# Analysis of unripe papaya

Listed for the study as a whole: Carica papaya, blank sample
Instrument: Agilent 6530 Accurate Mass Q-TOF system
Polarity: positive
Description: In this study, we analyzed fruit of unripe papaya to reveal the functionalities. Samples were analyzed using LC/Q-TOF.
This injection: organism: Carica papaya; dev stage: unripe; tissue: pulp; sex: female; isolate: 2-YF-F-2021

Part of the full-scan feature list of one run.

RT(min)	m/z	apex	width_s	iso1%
21.48	922.010	1.2e4	1	22
21.48	121.051	1.2e4	1	-
21.48	141.958	5.3e3	167	-
21.76	127.072	8.5e3	15	-
21.90	127.072	8.6e3	29	-
22.02	188.201	1.2e4	4	-
22.25	110.008	7.4e3	12	-
22.77	127.072	9.0e3	119	-
22.89	226.180	6.3e3	4	-
22.90	244.190	1.1e4	5	-
23.07	264.233	7.8e3	4	-
23.36	110.009	8.3e3	225	-
23.48	191.163	1.3e4	7	13
23.49	59.050	5.5e3	7	-
23.56	163.075	1.3e4	7	-
23.56	239.129	6.2e3	10	21
24.04	163.074	7.6e4	13	-
24.05	164.078	8.3e3	14	14
24.10	163.129	6.2e3	3	-
24.26	117.091	2.7e4	7	-
24.27	261.108	5.9e4	9	15
24.27	239.127	2.6e5	7	14
24.27	163.075	2.0e5	7	10
24.28	277.082	1.3e4	9	13
24.28	59.050	2.3e4	7	-
24.28	270.168	8.6e3	11	-
24.39	222.169	7.6e3	7	-
24.40	87.044	1.7e4	6	6
24.41	205.142	3.5e4	7	14
24.48	163.127	5.6e3	1	-
24.57	922.010	1.1e4	2	21
24.75	274.275	1.4e4	4	20
24.76	228.196	3.6e4	16	17
24.87	922.010	9.7e3	1	24
24.90	121.051	2.6e4	1	-
24.90	922.010	2.6e4	1	18
24.95	239.127	1.2e4	3	-
24.98	237.112	7.2e3	6	13
25.01	121.051	1.4e4	1	-
25.01	922.010	8.5e3	1	26
25.08	922.010	1.1e4	1	22
25.08	121.051	1.0e4	1	-
25.12	239.127	1.1e4	25	-
25.14	922.010	1.3e4	1	18
25.15	121.051	9.3e3	1	-
25.20	922.010	1.5e4	1	-
25.20	121.051	1.1e4	1	-
25.32	158.153	1.8e4	6	13
25.34	115.075	1.2e4	6	9
25.34	237.111	2.0e4	6	-
25.47	249.204	7.2e3	7	-
25.53	219.185	1.2e4	6	14
25.56	239.127	8.4e3	20	-
25.86	239.127	7.6e3	10	-
26.02	109.998	6.6e3	1	-
26.07	513.242	8.9e3	8	31
26.09	446.235	8.8e3	6	-
26.10	431.215	5.9e3	8	-
26.10	121.064	1.1e4	6	15
26.10	432.234	7.9e3	8	-
26.10	404.205	4.1e5	5	22
26.10	387.178	4.1e5	6	22
26.10	418.220	5.1e4	8	27
26.10	425.134	3.0e4	7	30
26.10	445.231	2.7e4	7	-
26.10	267.121	1.8e4	5	-
26.10	409.160	1.8e4	7	-
26.10	105.070	9.2e3	6	-
26.10	369.167	5.6e3	6	32
26.11	281.100	6.1e3	6	-
26.17	110.008	7.5e3	10	-
26.18	230.246	3.4e4	3	-
26.19	231.229	6.4e3	3	-
26.24	239.106	6.4e3	3	-
26.24	109.999	7.0e3	7	-
26.24	163.060	6.2e3	5	-
26.27	127.061	6.4e3	7	-
26.29	163.074	6.1e3	1	-
26.30	127.072	6.6e3	1	-
26.30	239.127	6.4e3	1	-
26.34	127.064	6.9e3	2	-
26.35	239.127	6.4e3	12	19
26.36	163.074	6.6e3	12	-
26.37	110.008	7.5e3	13	-
26.51	127.071	7.6e3	12	-
26.55	127.062	6.7e3	3	-
26.55	163.062	5.7e3	2	19
26.56	110.000	6.8e3	4	-
26.56	425.104	5.7e3	3	-
26.56	409.131	5.6e3	2	-
26.80	239.127	6.4e3	30	-
26.90	127.071	7.9e3	30	-
26.94	110.008	7.6e3	30	-
26.94	149.022	6.5e3	6	11
26.95	177.053	1.1e4	6	-
27.00	387.178	1.0e4	12	29
27.01	302.303	1.8e4	5	19
27.08	163.074	6.5e3	30	-
27.21	327.006	1.5e4	7	13
27.35	239.127	6.0e3	55	-
27.59	110.008	7.0e3	186	-
27.60	219.194	1.2e4	5	16
27.61	107.070	6.2e3	6	-
27.75	415.209	1.7e4	5	27
27.76	432.236	1.7e4	5	-
27.76	520.336	1.0e4	5	28
27.97	129.127	1.3e4	6	-
27.98	111.117	6.4e3	7	16
28.03	239.127	5.4e3	2	-
28.05	127.074	6.0e3	2	-
28.06	239.131	6.0e3	4	-
28.10	520.337	6.3e4	5	27
28.32	922.010	1.3e4	1	24
28.33	121.051	1.3e4	1	-
28.35	239.127	6.5e3	49	-
28.37	127.072	7.6e3	259	-
28.61	199.168	3.0e4	6	17
28.62	111.116	2.0e4	6	10
28.89	121.051	1.5e4	1	-
28.89	922.010	1.2e4	1	19
28.92	496.339	4.6e4	5	29
28.95	231.158	1.4e4	6	15
29.06	304.298	4.2e4	5	24
29.22	297.081	5.4e3	6	-
29.30	330.334	3.6e4	5	24
29.34	270.313	5.4e3	7	-
29.52	493.352	7.1e3	8	56
29.53	121.051	1.5e4	1	-
29.53	922.010	1.3e4	1	19
29.61	471.340	1.2e4	7	22
29.63	522.352	1.4e4	5	32
29.68	449.826	7.9e3	6	29
29.69	239.127	6.1e3	80	-
29.70	449.324	1.4e4	7	-
29.79	267.158	9.4e3	7	25
29.80	427.311	1.7e4	7	48
29.89	405.298	1.4e4	7	41
29.98	748.536	8.0e3	7	45
30.08	704.513	8.4e3	7	42
30.09	404.278	7.3e3	5	-
30.10	337.215	5.6e3	4	27
30.12	922.010	1.1e4	1	21
30.12	415.043	5.5e3	1	-
30.12	121.051	1.1e4	1	-
30.20	660.486	9.0e3	7	36
30.27	402.354	8.3e3	6	32
30.30	616.458	8.8e3	7	-
30.38	239.127	5.8e3	38	-
30.40	572.433	9.7e3	7	-
30.42	207.172	5.6e3	7	-
30.47	226.215	1.2e4	5	19
30.52	528.407	1.1e4	7	33
30.54	267.170	7.0e3	6	18
30.56	279.230	1.3e4	6	22
30.62	484.381	1.1e4	7	29
30.72	440.356	1.3e4	7	32
30.74	121.051	1.9e4	1	-
30.74	922.010	1.7e4	1	8
30.83	396.329	1.1e4	5	27
30.83	327.076	9.6e3	6	23
30.85	239.127	5.8e3	37	-
30.93	352.304	7.6e3	7	-
30.95	308.278	6.6e3	6	-
31.05	284.329	1.1e4	9	24
31.07	332.329	1.3e4	5	-
31.15	452.319	2.3e5	5	24
31.15	435.293	5.7e3	6	28
31.24	295.224	1.3e4	8	-
31.35	121.051	1.5e4	1	-
31.35	922.010	1.5e4	1	15
31.43	358.365	4.1e4	5	23
31.50	295.225	1.3e4	5	21
31.60	298.178	6.7e3	5	-
31.71	295.224	7.3e3	6	-
31.81	330.261	6.9e3	22	-
31.91	343.151	8.6e3	4	22
31.91	239.127	6.4e3	31	-
31.92	326.376	5.6e3	4	28
31.93	239.130	5.8e3	4	-
31.93	326.380	5.8e3	3	-
31.93	121.051	2.0e4	1	-
31.93	922.010	1.3e4	1	22
31.94	343.154	9.8e3	4	-
31.97	259.189	9.4e3	6	-
31.97	259.192	1.0e4	1	-
32.08	297.080	1.1e4	5	31
32.08	389.109	1.2e4	6	37
32.08	163.074	2.6e4	7	-
32.08	371.099	2.2e4	6	37
32.08	163.126	5.8e3	3	-
32.09	343.151	1.8e4	6	-
32.10	374.193	6.7e3	7	-
32.10	360.178	6.2e3	6	35
32.10	163.130	5.4e3	28	-
32.27	340.391	2.9e4	5	25
32.29	430.385	6.5e3	6	29
32.34	239.127	6.4e3	33	17
32.34	522.246	6.6e3	4	35
32.45	228.231	6.0e4	6	16
32.50	279.158	5.2e4	5	19
32.51	149.022	2.0e4	5	-
32.51	273.183	1.1e4	5	21
32.53	205.085	9.3e3	5	-
32.55	239.134	6.1e3	2	-
32.56	163.079	6.4e3	2	15
32.57	121.051	2.1e4	1	-
32.57	922.010	1.4e4	1	-
32.62	149.023	1.1e5	6	9
32.62	205.085	7.1e4	6	14
32.62	301.140	7.3e3	7	22
32.63	279.158	2.2e5	6	17
32.97	312.360	2.7e4	8	24
32.98	324.287	6.2e3	5	-
32.99	418.293	6.5e3	6	-
33.10	650.435	6.1e3	9	-
33.22	121.051	2.6e4	1	-
33.22	922.010	1.1e4	1	25
33.24	254.247	1.2e5	6	17
33.27	370.200	2.0e4	5	27
33.45	300.990	6.1e3	8	-
33.48	242.246	8.1e3	11	-
33.48	163.074	7.3e3	114	-
33.54	369.123	5.8e3	6	-
33.56	254.246	1.3e4	7	21
33.67	512.413	6.6e3	7	31
33.76	239.128	6.8e3	79	-
33.77	468.388	7.8e3	7	33
33.83	121.051	1.3e4	1	-
33.83	922.010	9.8e3	1	23
33.89	424.361	9.7e3	7	35
33.91	403.230	9.5e4	5	22
33.91	434.272	2.1e4	6	27
33.91	329.157	1.7e4	5	21
33.91	425.211	1.7e4	5	-
33.91	441.186	9.4e3	5	-
33.97	289.236	1.2e4	6	18
33.98	306.263	5.6e3	4	-
33.98	380.334	1.4e4	7	-
33.99	239.127	6.6e3	35	-
34.02	319.282	1.1e4	6	26
34.03	336.310	2.3e4	6	22
34.05	280.262	6.3e4	6	18
34.06	199.168	1.5e4	7	17
34.06	287.220	9.2e3	7	22
34.08	111.116	5.8e3	7	14
34.08	304.247	1.1e4	5	-
34.11	275.256	9.4e3	6	-
34.11	292.283	6.8e3	6	-
34.18	388.391	1.8e4	5	27
34.28	489.224	6.2e4	5	33
34.28	506.250	3.1e4	5	32
34.28	547.277	1.8e4	5	38
34.28	520.267	7.1e3	5	36
34.33	280.261	1.8e4	9	21
34.33	339.230	7.6e3	5	32
34.48	121.051	2.4e4	1	-
34.48	922.010	9.8e3	1	-
34.48	445.119	6.2e3	4	42
34.55	268.261	3.1e4	5	20
34.56	239.127	6.4e3	43	-
34.56	163.074	6.5e3	51	-
34.57	391.282	5.4e3	60	32
34.67	352.317	6.1e3	9	29
34.86	177.126	6.8e3	6	22
35.11	368.422	9.7e3	37	-
35.13	121.051	2.1e4	1	-
35.13	922.010	1.0e4	1	-
35.22	256.262	1.2e5	6	19
35.31	149.022	2.2e4	7	10
35.31	400.236	1.5e4	6	14
35.31	420.211	1.1e4	6	30
35.31	436.185	7.7e3	6	31
35.32	398.230	3.8e5	6	25
35.32	456.283	2.4e4	6	35
35.38	537.162	5.6e3	34	-
35.43	536.162	9.6e3	34	-
35.44	419.313	5.7e4	55	-
35.50	420.316	1.7e4	47	21
35.57	368.423	6.1e5	7	27
35.75	282.278	8.3e5	3	20
35.75	291.194	1.6e4	3	-
35.76	121.051	3.0e4	1	-
35.76	922.010	9.5e3	1	19
35.77	179.069	2.1e4	10	-
35.77	291.198	1.7e4	1	-
35.77	172.132	7.0e3	9	-
35.79	291.194	1.5e4	6	-
35.85	398.230	1.1e4	31	-
35.95	420.316	2.4e4	46	-
35.95	149.022	5.9e3	43	-
35.96	419.313	8.0e4	48	-
36.11	270.277	1.5e4	6	-
36.14	327.251	6.8e3	25	25
36.14	429.370	6.5e3	15	-
36.16	488.392	6.6e4	29	29
36.43	371.099	6.1e3	5	39
36.44	554.172	6.6e3	5	51
36.50	922.010	9.4e3	1	-
36.50	369.430	6.0e3	1	-
36.57	369.425	6.7e3	30	-
36.61	244.189	6.4e3	8	19
36.61	226.179	2.8e4	7	-
36.61	228.194	1.3e4	8	-
36.62	444.379	1.0e4	7	27
36.93	226.179	2.6e4	7	-
36.93	444.378	1.2e4	7	32
36.94	228.194	3.8e4	7	16
36.94	417.364	6.3e3	8	-
36.95	244.189	2.7e4	7	-
37.04	452.371	8.9e3	14	31
37.16	149.022	5.3e3	67	12
37.23	922.010	1.1e4	1	-
37.29	420.316	8.9e3	21	-
37.35	368.422	1.2e4	193	-
37.49	544.453	1.1e4	23	-
37.77	284.293	6.9e4	6	20
37.94	922.010	5.8e3	1	-
38.10	310.308	1.3e4	8	25
38.12	359.313	6.4e3	7	-
38.32	659.524	7.3e3	25	-
38.37	628.190	9.5e3	6	57
38.38	658.521	1.7e4	27	-
38.40	776.227	6.0e3	12	-
38.62	121.051	3.2e4	1	-
38.62	922.010	1.0e4	1	-
38.67	850.245	6.0e3	16	78
39.06	510.411	1.3e4	20	34
39.18	954.608	7.5e3	13	-
39.22	922.010	6.1e3	1	-
39.23	121.051	1.8e4	1	-
39.37	742.578	6.4e3	15	-
39.59	735.481	7.3e3	12	59
39.61	678.432	1.2e4	13	26
39.65	677.428	2.6e4	13	-
39.81	922.010	8.6e3	1	-
39.90	935.643	9.7e3	20	-
39.96	934.639	1.8e4	21	-
39.99	607.287	2.3e4	7	40
40.08	758.216	1.2e4	182	-
40.08	760.215	7.2e3	180	-
40.11	371.313	1.2e4	8	27
40.24	449.335	6.4e3	15	-
40.26	279.157	1.3e4	10	-
40.26	391.282	4.1e5	9	24
40.26	113.132	8.8e3	8	-
40.26	422.324	6.4e3	11	-
40.26	429.237	6.3e3	9	-
40.27	167.032	5.4e3	9	-
40.27	149.022	4.3e4	10	10
40.43	427.375	7.4e4	4	31
40.43	444.401	2.3e4	4	-
40.43	458.416	6.8e3	4	34
40.45	922.010	1.0e4	1	-
40.45	419.317	6.7e3	2	32
40.48	960.654	6.2e3	23	61
40.49	444.402	3.0e4	13	-
40.50	428.379	2.6e4	12	19
40.50	445.405	8.9e3	16	-
40.52	458.417	9.1e3	14	-
40.53	427.376	9.2e4	13	-
40.53	485.427	1.4e4	17	-
40.72	759.217	8.9e3	179	-
40.83	702.207	7.5e3	9	-
40.88	419.312	8.1e3	53	-
41.02	536.161	1.5e4	14	52
41.11	922.010	1.3e4	1	-
41.14	338.343	1.1e5	2	-
41.15	568.452	5.4e3	27	-
41.16	338.340	1.3e5	11	22
41.52	516.422	8.8e3	28	-
41.58	878.568	7.4e3	25	56
41.87	922.010	1.3e4	1	18
41.87	121.051	1.2e4	1	-
42.56	127.071	1.1e4	110	-
42.61	182.961	7.7e3	18	-
42.62	223.988	1.2e4	18	-
42.62	112.007	6.0e3	21	-
42.63	127.023	1.2e4	28	-
42.65	168.050	7.8e3	25	-
42.65	110.008	2.5e4	28	-
42.67	151.034	1.5e4	25	-
42.77	922.010	2.4e4	1	22
42.77	121.051	1.6e4	1	-
42.82	198.940	5.8e3	11	-
42.90	143.001	6.7e3	35	-
42.92	125.986	1.2e4	32	-
42.98	84.960	9.7e3	36	-
43.94	922.010	3.8e4	1	18
43.94	121.051	1.6e4	1	-
44.31	922.010	7.0e3	1	18
44.80	922.010	3.1e4	1	22
44.80	121.051	1.1e4	1	-
